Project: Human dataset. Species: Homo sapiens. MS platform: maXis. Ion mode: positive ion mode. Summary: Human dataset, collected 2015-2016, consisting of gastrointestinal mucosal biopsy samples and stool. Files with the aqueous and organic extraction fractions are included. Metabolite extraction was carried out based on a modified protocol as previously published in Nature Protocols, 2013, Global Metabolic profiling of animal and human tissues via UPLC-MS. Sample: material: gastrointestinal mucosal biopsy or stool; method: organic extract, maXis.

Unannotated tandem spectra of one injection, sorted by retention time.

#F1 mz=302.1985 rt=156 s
Peak m/z|Height
86.0937|2
110.0671|3
115.0522|3
115.9944|2
120.0773|3
126.1126|2
129.0961|3
130.0883|2
132.0977|100
133.1012|6
139.0714|2
143.1132|90
144.0758|3
144.1142|9
145.1155|2
147.1073|2
151.1073|3
170.0498|3
171.1062|18
172.1095|3
189.1171|52
190.1196|5
209.1255|2
215.0743|2
215.1326|2
221.9881|2
229.1076|2
238.0937|2

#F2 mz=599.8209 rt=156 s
Peak m/z|Height
120.0756|28
127.0824|89
129.0989|32
131.0774|34
141.0617|44
143.1127|25
147.1073|59
155.0762|100
169.1287|46
171.1079|32
197.1221|49
198.0816|47
215.1319|31
217.0747|36
240.0902|24
248.1529|92
252.1252|29
258.1368|22
284.1524|40
313.1473|23
330.1565|49
361.2325|27
413.1903|71
443.7526|28
492.2779|92
492.7782|58
498.2792|30
526.2726|53

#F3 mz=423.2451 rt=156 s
Peak m/z|Height
102.0513|16
110.0676|33
117.0633|13
120.0779|41
127.0849|14
129.0978|63
130.0805|24
136.0713|16
145.0570|19
147.1075|27
155.0765|14
157.0996|14
157.1323|13
173.1237|61
178.1277|14
181.0762|19
185.1194|26
187.1010|15
198.1172|13
201.1162|100
204.1293|33
215.1294|14
226.1162|22
256.1563|17
260.1860|19
272.1526|33
343.1866|17
402.2570|21

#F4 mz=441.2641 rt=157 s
Peak m/z|Height
129.0932|14
130.0775|13
131.1078|13
136.0661|24
143.1083|16
147.1028|23
155.0708|12
166.0740|10
171.1005|38
172.0975|17
182.0814|8
183.1367|9
200.0900|29
208.0825|8
225.1092|9
226.1392|16
242.1331|18
244.1490|100
245.1518|14
281.1410|12
282.1257|8
284.1772|20
299.1517|31
313.1653|12
357.2251|9
367.2094|8
394.2141|8
412.2281|8

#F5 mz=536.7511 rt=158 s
Peak m/z|Height
110.0639|47
120.0720|87
129.0930|57
130.0408|52
130.0766|59
136.0652|32
147.0651|37
147.1017|80
157.0487|33
159.0798|70
169.1231|53
173.1162|35
183.0980|32
199.0954|81
201.1073|38
227.0866|100
230.0968|58
237.1077|33
242.1329|43
246.1615|42
258.1428|56
294.1219|51
298.1184|41
316.1187|38
347.2021|43
413.1525|69
487.2182|53
488.2163|32

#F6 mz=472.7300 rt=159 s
Peak m/z|Height
101.0621|19
116.0594|10
120.0701|24
131.1068|15
143.1052|27
158.0792|13
169.1185|50
171.0990|11
175.1033|38
186.0750|12
197.1108|27
215.0963|15
217.1153|12
230.1071|21
231.0940|28
232.1209|17
242.1290|36
245.1083|11
248.1189|17
254.1268|8
271.1544|14
276.1093|11
314.1556|10
331.1812|15
343.1637|9
411.1999|24
428.2247|100
429.2260|21

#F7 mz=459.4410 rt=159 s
Peak m/z|Height
101.0610|7
110.0618|100
119.0383|9
120.0701|46
129.0908|8
130.0760|9
136.0639|73
138.0528|8
147.1003|19
162.0880|13
166.0463|17
174.0760|12
192.0854|13
195.0697|12
198.0698|7
207.1063|13
212.0998|11
235.0982|36
237.1034|49
238.1062|7
246.1608|6
257.1188|11
263.0805|6
282.0968|7
283.1204|17
285.1119|16
382.1183|9
400.1286|10

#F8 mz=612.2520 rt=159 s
Peak m/z|Height
110.0612|34
120.0698|29
121.0743|7
129.0904|17
130.0764|7
136.0630|24
147.0985|12
166.0472|18
183.1338|6
186.1078|6
192.0845|14
193.0809|8
200.0867|6
201.1036|8
207.1064|15
211.1251|7
212.0983|6
235.0992|32
237.1034|100
238.1049|18
246.1607|7
257.1164|12
265.0970|25
285.1078|7
344.1293|7
355.1421|7
400.1302|7
589.2837|6

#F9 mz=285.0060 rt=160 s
Peak m/z|Height
92.0443|15
108.0386|100
109.0415|8
130.0095|17
132.0069|4
156.0031|93
157.0055|6
157.9991|3

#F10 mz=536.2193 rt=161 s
Peak m/z|Height
110.0648|68
120.0735|72
121.0784|18
129.0956|16
130.0421|32
136.0677|40
147.0679|20
156.0013|13
159.0654|22
166.0515|28
169.0881|15
174.0824|13
192.0917|19
205.1065|16
207.1142|15
233.1518|100
234.1553|15
235.1059|39
237.1113|65
251.1112|25
257.1230|14
258.1273|15
261.1458|41
282.1035|15
285.0044|16
285.1203|14
332.1772|14
400.1375|18

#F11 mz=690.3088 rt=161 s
Peak m/z|Height
129.0965|18
169.1240|94
170.1250|16
173.1204|20
184.1401|16
185.0831|17
197.1183|38
201.1139|18
213.0751|20
213.1476|17
215.0906|43
215.1286|20
229.1034|22
246.0628|26
263.0885|42
272.1076|17
280.1125|42
284.1109|16
285.0014|16
311.1559|49
312.1392|100
326.1454|17
329.1376|17
382.2250|20
383.2090|18
387.1789|45
476.2226|45
477.2307|30

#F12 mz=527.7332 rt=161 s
Peak m/z|Height
110.0654|66
120.0746|89
129.0954|22
136.0669|26
143.1085|27
155.1069|17
156.0037|45
157.0500|18
171.1047|26
185.0841|22
187.1344|100
201.1123|77
202.1164|22
209.0929|25
215.1291|22
229.1048|84
231.0970|26
237.1172|24
240.1239|22
249.1081|25
253.0812|27
258.1319|20
272.1543|17
285.0062|47
290.1394|19
297.1099|49
298.1191|24
376.1611|22

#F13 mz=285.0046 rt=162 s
Peak m/z|Height
92.0435|15
108.0381|100
109.0414|5
130.0088|11
132.0053|4
156.0022|86
157.0049|4
157.9982|3

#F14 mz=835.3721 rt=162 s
Peak m/z|Height
173.0809|39
173.1176|60
201.1125|58
247.0607|23
284.1447|38
302.1543|44
304.1147|16
318.0920|35
346.1184|18
355.1744|57
373.1876|61
387.1531|17
417.1563|21
419.1341|100
463.1952|20
486.2076|19
490.2045|17
504.2137|23
518.1950|36
601.2285|20
617.2652|16
619.2380|55
636.2635|16
700.2895|32
701.2966|17
718.3014|48
719.3004|17
835.3695|36

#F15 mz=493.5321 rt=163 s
Peak m/z|Height
101.0669|14
110.0645|92
120.0722|36
129.0943|20
136.0668|100
145.0542|15
157.1233|55
166.0757|19
174.0804|20
185.1179|34
192.0904|24
193.0935|15
195.0762|13
199.1676|14
201.1104|23
207.1126|18
212.1056|16
215.0855|15
225.1549|14
229.1027|16
235.1035|31
237.1081|61
256.1508|14
257.1244|23
285.0027|17
295.1490|15
355.1558|14
441.1750|14

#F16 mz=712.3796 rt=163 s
Peak m/z|Height
120.0735|40
136.0671|38
155.0724|17
177.0921|20
187.1325|76
203.1264|7
205.0844|25
215.1264|59
221.0786|21
256.1136|9
262.1024|9
280.1121|23
284.1072|71
285.1094|14
300.1376|8
317.1669|9
337.1301|13
368.1382|12
369.1900|18
378.1782|11
397.1831|46
425.1551|9
435.1959|14
486.2260|100
487.2310|23
500.1841|25
554.2626|11
582.2554|8

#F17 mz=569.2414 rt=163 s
Peak m/z|Height
108.0386|8
110.0654|25
120.0741|10
130.0097|3
136.0683|19
156.0033|100
157.0056|5
157.9992|3
166.0522|5
174.0819|3
183.1025|5
192.0916|5
193.0871|4
195.0773|5
207.1127|6
229.1062|4
235.1061|13
237.1110|43
238.1131|7
257.1252|4
265.1045|7
283.1281|4
285.0060|74
285.1186|4
286.0078|7
287.0028|20
382.1645|4
400.1400|3

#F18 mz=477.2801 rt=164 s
Peak m/z|Height
127.0792|8
129.0955|9
130.0799|7
147.1050|12
155.0729|49
156.0757|4
183.1389|5
187.0608|9
199.1697|86
200.1282|6
200.1723|13
215.1264|7
218.1373|17
227.1633|39
228.1663|5
243.1201|5
256.1152|18
284.1086|100
285.1111|11
300.1389|10
331.2157|11
355.1434|6
369.1929|17
397.1864|31
398.1894|5
440.2262|11
460.2524|6
468.2173|13

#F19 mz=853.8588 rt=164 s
Peak m/z|Height
110.0646|19
120.0741|19
166.0517|9
200.0926|7
207.1111|11
228.1221|14
229.1067|11
235.1055|28
237.1106|100
238.1132|13
246.1299|8
265.1037|67
266.1067|12
344.1367|6
412.1650|11
497.1888|8
589.2428|7
598.2568|14
599.2567|12
599.7570|7
600.2530|7
647.7774|33
648.2797|18
648.7776|8
721.3086|11
721.8082|7
795.3137|8
853.8564|34

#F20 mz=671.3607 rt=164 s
Peak m/z|Height
120.0744|13
129.0948|13
136.0686|10
157.0899|11
173.1191|10
185.0810|19
199.0975|13
199.1691|24
201.1125|8
203.0927|7
213.1488|11
214.1433|8
215.1285|10
219.1218|38
227.0899|18
227.1620|30
235.1048|9
237.1111|14
243.1203|15
316.1691|100
317.1751|13
329.1367|7
356.2008|11
358.1770|31
385.1610|8
445.2054|17
459.2204|10
671.3575|13

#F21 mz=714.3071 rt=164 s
Peak m/z|Height
120.0739|30
136.0682|41
155.0721|29
175.1084|20
187.1329|49
189.0753|19
197.1171|18
205.0853|26
215.1282|31
217.0695|18
221.0824|21
228.1253|20
256.1143|16
280.1143|16
284.1087|93
285.0043|20
285.1100|20
289.1724|14
332.0934|28
369.1932|24
385.2241|12
397.1855|41
415.1981|16
486.2299|100
487.2342|32
500.1857|19
501.1876|17
712.3761|15

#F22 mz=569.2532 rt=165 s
Peak m/z|Height
101.0672|2
108.0412|9
110.0680|18
120.0767|7
136.0709|11
156.0066|100
157.0095|6
158.0023|3
166.0549|3
174.0853|2
183.1078|3
192.0949|4
195.0817|5
207.1172|3
229.1099|3
235.1116|9
237.1160|28
238.1190|4
265.1085|6
283.1312|3
285.0119|57
285.1275|2
286.0136|8
287.0082|19
313.1525|2
382.1753|3
400.1488|2
497.1959|2

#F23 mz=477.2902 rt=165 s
Peak m/z|Height
112.0466|6
120.0766|13
129.0969|16
130.0840|9
136.0727|12
137.0765|6
147.1078|13
155.0765|56
183.1410|9
199.1743|100
200.1353|6
200.1776|11
215.1340|6
218.1438|17
227.1673|34
233.0870|6
243.1238|9
256.1201|14
284.1152|81
285.1190|9
300.1449|11
307.6688|11
331.2239|13
355.1481|8
369.2027|15
397.1958|31
398.2026|6
440.2319|6

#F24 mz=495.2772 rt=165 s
Peak m/z|Height
110.0666|14
120.0770|100
129.0984|10
136.0713|12
141.0968|12
155.0774|10
155.1136|18
156.0091|11
160.0919|11
169.0899|18
175.1139|11
186.1179|19
201.1127|9
204.1301|10
214.1098|10
215.1314|15
219.1403|33
220.1467|18
226.0740|22
233.1565|18
234.1603|9
243.1263|27
244.0828|11
247.1369|14
261.1495|17
271.1690|20
315.1596|13
357.1658|13

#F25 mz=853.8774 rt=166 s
Peak m/z|Height
110.0672|22
159.0869|29
166.0544|24
173.0864|22
199.1044|34
201.1167|43
205.0863|23
215.1311|27
225.1014|27
229.1118|25
229.1423|24
235.1107|32
237.1162|82
265.1103|100
266.1119|26
300.1785|23
332.1493|28
344.1413|23
346.1572|23
382.1777|29
412.1696|52
418.1927|25
515.2065|26
589.2535|23
647.8027|52
648.8235|25
721.8332|26
850.4240|29

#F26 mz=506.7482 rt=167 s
Peak m/z|Height
104.0482|28
110.0666|71
120.0766|100
127.0808|14
129.0974|18
131.0751|22
136.0722|29
155.0763|15
159.0733|25
167.0769|23
169.1284|13
184.1059|16
195.0812|30
212.0953|41
215.1318|88
216.1337|22
217.1332|14
223.1008|43
229.1459|63
243.1259|22
260.1295|22
263.1349|27
308.1624|25
331.1824|25
382.1924|13
417.2032|13
450.1940|14
491.2526|21

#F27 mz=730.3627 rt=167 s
Peak m/z|Height
126.0510|20
129.0969|38
136.0716|28
141.0977|78
147.1085|41
155.0745|20
169.0914|93
173.1219|28
183.1423|100
211.1361|68
231.1101|25
240.1278|54
246.1734|38
282.1715|45
286.1185|18
297.1486|47
298.1494|23
325.2114|21
347.2170|23
353.2062|29
368.2186|36
396.2134|25
418.2505|26
549.2901|18
673.8278|47
674.3236|23
674.8232|34
730.3610|42

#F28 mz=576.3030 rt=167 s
Peak m/z|Height
110.0677|37
120.0775|54
129.0992|32
136.0705|20
159.0854|96
173.1210|19
181.0934|19
183.1440|35
185.1579|38
187.1384|77
199.1012|20
213.1534|37
215.1302|32
226.1107|45
229.1505|24
263.1296|100
264.1334|44
279.1123|47
280.1144|19
296.1864|41
301.1457|21
312.1819|33
318.1684|20
364.1747|24
382.1665|18
399.1936|24
502.2415|21
574.3074|26

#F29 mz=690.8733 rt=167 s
Peak m/z|Height
110.0685|22
120.0751|20
129.0990|28
155.0767|19
173.1236|22
184.1028|24
187.1359|20
199.1745|26
200.0954|85
201.0807|78
201.1148|22
212.0958|100
213.0984|23
218.1067|48
227.1698|65
228.1256|39
242.1405|20
243.1294|21
280.1592|27
296.1852|33
325.1766|59
326.1760|22
331.1868|22
414.2156|23
427.2218|21
453.2297|26
513.2906|22
542.2732|27

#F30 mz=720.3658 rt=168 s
Peak m/z|Height
120.0766|70
173.1227|35
201.1174|55
203.1315|52
226.1105|41
242.1412|39
244.1228|60
264.1234|42
272.1516|59
276.1255|57
313.1416|100
327.1545|69
331.1522|51
333.1634|40
343.1880|38
380.1799|53
398.1998|39
398.2265|57
399.2324|43
413.6745|36
416.2349|52
426.2229|81
445.2324|37
487.2727|42
497.2513|35
515.2646|82
586.2976|55
718.3900|42
